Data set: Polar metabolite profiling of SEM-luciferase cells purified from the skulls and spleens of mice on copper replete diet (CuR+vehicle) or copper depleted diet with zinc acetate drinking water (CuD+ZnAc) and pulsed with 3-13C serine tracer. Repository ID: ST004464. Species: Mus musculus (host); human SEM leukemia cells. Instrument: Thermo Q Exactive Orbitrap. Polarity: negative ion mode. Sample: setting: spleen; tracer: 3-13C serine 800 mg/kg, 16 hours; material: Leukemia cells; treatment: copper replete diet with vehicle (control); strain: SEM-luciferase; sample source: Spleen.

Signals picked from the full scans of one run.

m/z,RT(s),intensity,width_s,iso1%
214.988,356,4.4e5,7,-
226.019,356,4.3e5,88,-
112.004,356,3.9e5,18,-
218.104,356,2.7e5,9,-
207.983,356,2.7e5,6,-
378.972,357,9.4e5,15,-
174.002,357,3.5e5,9,-
120.070,360,1.9e6,23,-
165.077,360,6.9e5,18,-
719.039,360,4.6e5,6,-
199.171,360,2.5e5,10,-
103.040,360,2.5e5,8,-
520.964,362,1.7e6,7,23
774.966,362,7.6e5,8,-
447.060,362,7.1e5,13,-
417.572,362,6.0e5,11,-
407.066,362,4.6e5,16,-
762.968,362,3.6e5,6,-
87.045,362,2.1e5,10,-
187.098,363,3.0e6,15,14
275.022,363,3.0e6,10,11
172.026,363,1.9e6,16,-
116.036,363,1.7e6,16,-
159.011,363,1.4e6,9,-
219.015,363,1.0e6,37,-
203.037,363,1.0e6,7,-
315.037,363,6.3e5,16,-
247.027,363,6.2e5,9,-
537.010,363,5.7e5,14,-
173.027,363,5.6e5,6,-
362.043,363,5.2e5,14,-
782.951,363,4.3e5,9,-
201.114,363,4.2e5,14,-
175.014,363,3.6e5,18,-
293.033,363,3.5e5,9,-
317.052,363,3.3e5,7,-
568.984,363,3.1e5,7,-
363.039,364,1.9e6,14,19
548.969,364,1.1e6,9,-
274.026,364,9.6e5,9,-
152.003,364,5.0e5,10,-
158.015,364,4.8e5,9,-
294.995,364,3.0e5,28,-
625.952,364,2.7e5,6,-
784.156,365,1.8e6,15,-
555.023,365,1.7e6,14,30
167.035,365,9.1e5,16,-
523.076,365,7.8e5,17,-
335.063,365,6.7e5,14,-
300.018,365,6.2e5,21,-
155.010,365,6.0e5,14,-
425.990,365,5.1e5,10,-
364.973,365,4.9e5,9,-
201.982,365,4.6e5,13,-
114.020,365,3.7e5,77,-
359.063,365,3.6e5,17,-
292.012,365,3.4e5,11,-
135.971,365,3.0e5,15,-
122.007,365,2.9e5,10,-
190.044,365,2.8e5,9,-
137.025,366,8.2e5,28,-
364.968,366,7.9e5,10,-
142.051,366,5.6e5,29,-
338.074,366,5.3e5,11,-
728.996,366,5.1e5,7,-
377.055,366,4.4e5,17,-
318.739,366,3.3e5,6,-
217.837,366,3.2e5,5,-
418.073,366,2.9e5,6,-
390.038,367,3.2e6,11,-
126.905,367,2.8e6,15,-
254.016,367,2.6e6,14,-
365.037,367,2.3e6,16,16
207.052,367,2.1e6,56,-
142.015,367,1.7e6,15,-
275.042,367,1.6e6,26,-
382.966,367,1.2e6,17,-
373.023,367,1.2e6,15,-
387.822,367,1.1e6,15,-
319.049,367,1.0e6,14,-
203.020,367,1.0e6,14,-
203.057,367,8.3e5,14,-
316.740,367,7.8e5,7,-
157.026,367,7.6e5,13,-
318.933,367,6.9e5,7,-
217.021,367,5.8e5,14,-
74.025,367,5.6e5,17,-
389.820,367,5.5e5,13,-
549.971,367,5.0e5,14,-
351.961,367,5.0e5,11,-
126.020,367,5.0e5,46,-
203.068,367,4.8e5,13,-
270.043,367,3.9e5,16,-
516.997,367,3.7e5,6,-
818.597,367,3.6e5,10,-
455.099,367,3.5e5,13,-
410.048,367,3.2e5,13,-
229.036,367,3.2e5,8,-
406.994,367,2.8e5,11,-
112.988,368,3.2e6,11,-
